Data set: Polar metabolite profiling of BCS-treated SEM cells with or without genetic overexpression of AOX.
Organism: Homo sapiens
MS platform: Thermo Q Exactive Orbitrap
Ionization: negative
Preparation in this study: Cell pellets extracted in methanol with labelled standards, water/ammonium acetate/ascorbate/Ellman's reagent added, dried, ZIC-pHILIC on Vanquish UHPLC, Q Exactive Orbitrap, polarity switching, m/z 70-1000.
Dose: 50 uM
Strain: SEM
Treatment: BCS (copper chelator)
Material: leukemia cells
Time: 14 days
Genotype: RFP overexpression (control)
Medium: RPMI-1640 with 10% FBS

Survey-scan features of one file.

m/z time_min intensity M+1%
577.003 6.31 1.5e5 -
84.332 6.31 1.4e5 -
191.011 6.31 1.2e5 -
185.118 6.31 8.7e4 -
406.031 6.31 8.1e4 -
274.889 6.31 7.2e4 -
185.082 6.33 1.0e5 -
250.145 6.33 1.0e5 -
335.043 6.33 8.0e4 -
275.134 6.33 7.8e4 -
181.012 6.33 7.7e4 -
405.028 6.33 6.5e4 -
385.979 6.33 6.2e4 -
264.160 6.36 1.5e5 -
166.015 6.36 1.4e5 -
118.030 6.36 8.7e4 -
96.009 6.36 6.3e4 -
728.995 6.38 9.1e5 -
198.986 6.38 1.1e5 -
204.086 6.38 7.9e4 -
247.011 6.40 1.5e5 -
362.956 6.40 1.3e5 -
203.083 6.41 3.8e5 -
71.014 6.41 3.8e5 -
338.015 6.41 1.9e5 -
131.035 6.41 1.4e5 -
216.030 6.41 8.5e4 -
152.035 6.41 8.4e4 -
177.092 6.41 8.1e4 -
90.750 6.41 6.8e4 -
274.988 6.43 1.1e5 -
154.058 6.43 5.9e5 -
148.044 6.43 2.3e5 -
337.022 6.43 2.1e5 -
183.987 6.43 1.2e5 -
80.891 6.43 7.7e4 -
113.024 6.43 7.3e4 -
287.923 6.43 6.9e4 -
721.001 6.43 6.9e4 -
557.023 6.45 2.9e5 -
217.020 6.46 9.6e5 -
352.015 6.46 4.0e5 -
748.981 6.46 4.0e5 -
197.978 6.46 1.5e5 -
158.127 6.46 1.2e5 -
802.932 6.46 9.1e4 -
323.062 6.46 8.0e4 -
200.986 6.46 7.8e4 -
715.015 6.46 7.7e4 -
112.004 6.46 6.3e4 -
394.912 6.48 4.6e5 -
425.004 6.48 2.5e5 -
276.987 6.48 2.3e5 -
398.958 6.48 2.0e5 -
426.071 6.48 1.5e5 -
303.975 6.48 1.4e5 -
261.980 6.48 1.0e5 -
261.995 6.48 8.2e4 -
369.003 6.48 9.1e4 -
116.035 6.48 6.6e4 -
209.003 6.51 1.2e5 -
561.988 6.51 9.1e4 -
322.980 6.51 8.3e4 -
131.071 6.51 7.4e4 -
539.010 6.53 1.1e5 -
553.003 6.53 9.6e5 -
246.019 6.53 3.4e5 -
80.780 6.53 2.6e5 -
278.012 6.53 2.0e5 -
169.087 6.53 1.2e5 -
255.019 6.53 8.5e4 -
103.040 6.53 7.6e4 -
127.076 6.53 7.0e4 -
173.082 6.53 6.4e4 -
790.942 6.56 1.3e6 -
122.991 6.56 4.2e5 -
792.939 6.56 3.0e5 -
425.988 6.56 2.0e5 -
363.017 6.56 1.8e5 -
197.996 6.56 1.5e5 -
151.981 6.56 1.3e5 -
394.757 6.56 1.3e5 -
218.024 6.56 1.1e5 -
206.031 6.56 9.2e4 -
146.046 6.56 7.0e4 -
233.015 6.56 6.9e4 -
782.950 6.56 6.8e4 -
231.992 6.58 8.7e5 -
594.980 6.58 4.0e5 -
416.947 6.58 4.0e5 -
460.903 6.58 3.5e5 -
426.069 6.58 3.3e5 -
425.003 6.58 3.3e5 -
364.052 6.58 3.2e5 -
382.064 6.58 2.0e5 -
625.952 6.58 1.9e5 -
584.977 6.58 1.8e5 -
423.059 6.58 1.7e5 -
406.994 6.58 1.6e5 -
302.052 6.58 1.4e5 -
277.944 6.58 1.2e5 -
199.134 6.58 6.6e4 -
146.018 6.58 6.6e4 -
249.150 6.58 6.5e4 -
802.934 6.58 6.5e4 -
116.080 6.58 6.5e4 -
87.009 6.61 8.8e5 -
729.997 6.61 2.9e5 -
554.008 6.61 2.5e5 -
185.987 6.61 9.2e4 -
350.004 6.61 7.6e4 -
100.004 6.61 7.5e4 -
574.082 6.61 6.8e4 -
303.045 6.61 6.2e4 -
363.031 6.63 1.1e5 -
275.044 6.63 8.6e4 -
770.962 6.63 1.6e5 -
721.001 6.63 9.7e4 -
199.098 6.63 7.9e4 -
750.979 6.63 7.8e4 -
275.134 6.63 7.6e4 -
118.030 6.63 6.4e4 -
118.041 6.63 6.2e4 -
362.969 6.66 1.9e5 -
274.997 6.66 1.7e5 -
157.051 6.66 7.4e4 -
234.158 6.66 6.5e4 -
384.975 6.68 4.3e5 -
749.983 6.68 1.3e5 -
144.111 6.68 8.3e4 -
236.105 6.68 6.8e4 -
313.004 6.73 6.5e4 -
408.059 6.76 1.2e6 -
110.991 6.76 1.1e6 -
122.991 6.76 1.1e6 -
177.040 6.76 7.8e5 13
274.000 6.76 6.2e5 -
364.052 6.76 6.0e5 -
178.992 6.76 5.9e5 -
416.947 6.76 5.6e5 -
395.176 6.76 5.3e5 -
398.957 6.76 5.1e5 -
277.943 6.76 5.1e5 -
427.054 6.76 5.0e5 -
363.037 6.76 5.0e5 -
407.027 6.76 4.8e5 -
130.087 6.76 4.8e5 -
410.959 6.76 4.8e5 -
148.994 6.76 4.0e5 -
426.070 6.76 3.9e5 -
594.978 6.76 3.8e5 -
406.043 6.76 3.7e5 -
320.063 6.76 3.1e5 -
137.104 6.76 2.9e5 -
207.015 6.76 2.7e5 -
425.003 6.76 2.5e5 -
423.058 6.76 2.4e5 -
625.952 6.76 2.1e5 -
584.977 6.76 2.1e5 -
407.062 6.76 2.1e5 -
135.971 6.76 1.9e5 -
349.014 6.76 1.6e5 -
381.989 6.76 1.5e5 -
218.031 6.76 1.3e5 -
424.055 6.76 1.3e5 -
272.040 6.76 1.3e5 -
245.041 6.76 1.2e5 -
297.153 6.76 1.1e5 -
347.043 6.76 1.1e5 -
405.048 6.76 1.0e5 -
154.981 6.76 9.8e4 -
146.046 6.76 9.6e4 -
99.006 6.76 8.3e4 -
117.056 6.76 7.6e4 -
275.038 6.76 7.6e4 -
244.007 6.76 7.6e4 -
295.885 6.76 7.5e4 -
172.958 6.76 7.4e4 -
112.999 6.76 7.2e4 -
415.009 6.76 7.2e4 -
126.020 6.76 7.1e4 -
150.042 6.78 1.7e5 -
158.127 6.81 1.1e5 -
112.012 6.81 8.7e4 -
152.035 6.81 6.4e4 -
87.009 6.84 9.8e5 -
121.029 6.84 8.9e5 -
197.977 6.84 1.1e5 -
770.963 6.84 9.5e4 -
721.001 6.84 9.3e4 -
219.015 6.84 7.1e4 -
173.082 6.84 7.1e4 -
213.186 6.84 6.5e4 -
258.985 6.88 3.9e5 -
394.912 6.88 2.1e5 -
427.941 6.88 7.3e4 -
275.981 6.88 6.8e4 -
112.988 6.89 1.0e6 -
210.034 6.91 8.7e4 -
182.989 6.91 7.1e4 -
131.071 6.91 6.8e4 -
134.046 6.94 8.6e4 -
197.994 6.94 8.2e4 -
509.033 6.94 6.9e4 -
790.942 6.96 6.2e5 -
427.940 6.96 9.1e4 -
117.056 6.96 6.5e4 -
390.982 6.99 8.2e4 -
122.033 6.99 7.8e4 -
250.145 6.99 7.6e4 -
175.013 7.01 7.8e4 -
356.999 7.03 1.4e5 -
365.036 7.04 5.0e5 -
405.028 7.04 8.0e4 -
181.012 7.04 6.3e4 -
394.911 7.06 2.9e5 -
586.993 7.06 2.8e5 -
394.924 7.06 2.5e5 -
395.020 7.06 2.1e5 -
398.958 7.06 1.8e5 9
201.026 7.06 4.1e5 -
608.975 7.06 7.4e4 -
174.992 7.06 6.6e4 -
355.052 7.08 2.6e5 -
138.986 7.09 6.0e5 -
320.063 7.09 5.7e5 -
426.937 7.09 5.1e5 21
260.992 7.09 3.5e5 -
229.986 7.09 3.4e5 -
276.987 7.09 2.6e5 -
416.947 7.09 2.3e5 -
584.976 7.09 1.3e5 -
141.017 7.09 1.2e5 -
394.757 7.09 1.1e5 -
100.004 7.09 1.1e5 -
337.041 7.09 1.1e5 -
302.052 7.11 4.6e5 15
426.070 7.11 2.7e5 -
427.053 7.11 2.5e5 -
375.038 7.11 9.6e4 -
304.067 7.11 8.3e4 -
121.029 7.12 8.1e5 -
75.009 7.12 5.2e5 -
349.014 7.12 2.3e5 -
782.949 7.12 1.6e5 -
72.993 7.12 1.5e5 -
108.003 7.12 1.5e5 -
338.073 7.12 1.2e5 -
324.065 7.12 8.6e4 -
321.066 7.12 7.9e4 -
384.961 7.12 7.3e4 -
409.063 7.12 6.9e4 -
366.040 7.12 6.6e4 -
402.946 7.12 6.4e4 -
364.954 7.14 3.6e5 -
752.977 7.14 1.0e6 48
120.999 7.14 9.4e5 -
349.053 7.14 5.6e5 16
323.062 7.14 4.0e5 -
557.020 7.14 3.2e5 24
731.995 7.14 3.1e5 -
171.066 7.14 2.4e5 -
351.960 7.14 2.3e5 -
774.962 7.14 2.2e5 -
505.002 7.14 2.1e5 -
368.981 7.14 1.9e5 -
153.991 7.14 1.8e5 -
288.975 7.14 1.6e5 -
130.039 7.14 1.4e5 -
651.092 7.14 1.1e5 -
766.974 7.14 9.7e4 -
143.035 7.14 7.6e4 -
116.983 7.14 7.4e4 -
141.092 7.14 6.3e4 -
378.988 7.16 1.1e6 12
291.008 7.16 7.9e5 -
386.973 7.16 3.9e5 19
368.986 7.16 1.7e5 -
571.016 7.16 1.6e5 27
564.010 7.16 1.3e5 -
273.025 7.16 1.3e5 -
475.073 7.16 8.1e4 -
277.057 7.16 7.5e4 -
549.969 7.16 7.0e4 -
116.072 7.17 1.1e6 -
122.085 7.17 9.8e5 -
119.035 7.17 9.4e5 -
730.992 7.17 8.9e5 -
593.959 7.17 8.0e5 20
142.015 7.17 6.7e5 -
565.005 7.17 5.4e5 28
744.989 7.17 4.7e5 -
249.062 7.17 4.0e5 -
203.020 7.17 3.7e5 -
122.007 7.17 2.8e5 -
381.969 7.17 2.6e5 -
91.249 7.17 2.5e5 -
319.048 7.17 2.4e5 -
754.973 7.17 2.3e5 -
307.003 7.17 2.2e5 -
318.933 7.17 2.1e5 -
389.013 7.17 1.9e5 -
595.974 7.17 1.8e5 -
201.981 7.17 1.7e5 -
363.038 7.17 1.7e5 -
231.014 7.17 1.7e5 -
333.046 7.17 1.6e5 -
153.992 7.17 1.6e5 -
189.040 7.17 1.5e5 -
732.989 7.17 1.5e5 -
231.051 7.17 1.4e5 -
185.987 7.17 1.3e5 -
383.968 7.17 1.2e5 -
219.015 7.17 1.2e5 -
141.019 7.17 1.1e5 -
201.113 7.17 1.1e5 -
342.983 7.17 9.9e4 -
124.992 7.17 9.7e4 -
229.958 7.17 9.3e4 -
319.078 7.17 8.7e4 -
161.046 7.17 8.6e4 -
576.079 7.17 8.3e4 -
125.002 7.17 8.0e4 -
468.965 7.17 7.7e4 -
557.984 7.17 6.2e4 -
335.060 7.17 6.2e4 -
322.996 7.18 2.4e5 -
372.971 7.18 2.2e5 -
275.041 7.18 1.3e5 -
505.998 7.18 6.6e4 -
126.905 7.19 6.8e5 -
150.002 7.19 5.2e5 -
350.994 7.19 2.5e5 -
172.025 7.19 2.3e5 -
410.046 7.19 2.1e5 -
207.051 7.19 1.9e5 -
187.025 7.19 1.9e5 -
232.006 7.19 1.7e5 -
116.035 7.19 1.6e5 -
344.041 7.19 1.5e5 -
502.981 7.19 1.5e5 -
185.082 7.19 1.3e5 -
275.021 7.19 1.1e5 -
127.076 7.19 9.8e4 -
493.063 7.19 9.7e4 -
331.042 7.19 8.8e4 -
74.025 7.19 7.9e4 -
241.020 7.21 6.3e5 -
292.011 7.21 2.7e5 -
579.001 7.21 1.9e5 24
353.975 7.21 9.0e4 -
123.999 7.22 1.3e6 -
112.988 7.22 8.2e5 -
280.069 7.22 6.1e5 10
322.004 7.22 4.4e5 -
197.030 7.22 3.8e5 -
294.993 7.22 3.0e5 -
373.022 7.22 1.9e5 -
270.101 7.22 1.7e5 -
108.003 7.22 1.7e5 -
296.476 7.22 1.5e5 -
407.027 7.22 1.5e5 -
533.984 7.22 1.3e5 -
169.087 7.22 1.3e5 -
244.007 7.22 1.2e5 -
197.046 7.22 1.1e5 -
241.035 7.22 1.0e5 -
173.082 7.22 9.8e4 -
293.997 7.22 9.1e4 -
480.082 7.22 8.8e4 -
198.060 7.22 7.8e4 -
318.052 7.22 7.6e4 -
274.481 7.23 1.4e5 -
130.023 7.24 1.1e6 -
114.056 7.24 1.0e6 -
152.996 7.24 9.8e5 -
423.059 7.24 4.7e5 -
193.024 7.24 4.4e5 -
115.004 7.24 4.4e5 -
406.993 7.24 2.3e5 -
151.026 7.24 2.1e5 -
334.990 7.24 1.8e5 -
387.821 7.24 1.4e5 -
422.062 7.24 1.3e5 -
307.969 7.24 9.0e4 -
389.819 7.24 8.7e4 -
243.023 7.24 7.9e4 -
277.000 7.24 7.6e4 -
130.999 7.24 7.1e4 -
336.987 7.24 6.8e4 -
234.158 7.24 6.2e4 -
360.995 7.26 8.9e4 -
586.992 7.26 1.2e6 28
275.979 7.26 9.1e5 -
260.993 7.26 7.6e5 -
350.976 7.26 6.7e5 -
228.013 7.26 5.5e5 -
393.037 7.26 3.9e5 -
110.991 7.26 3.5e5 -
426.937 7.26 3.4e5 -
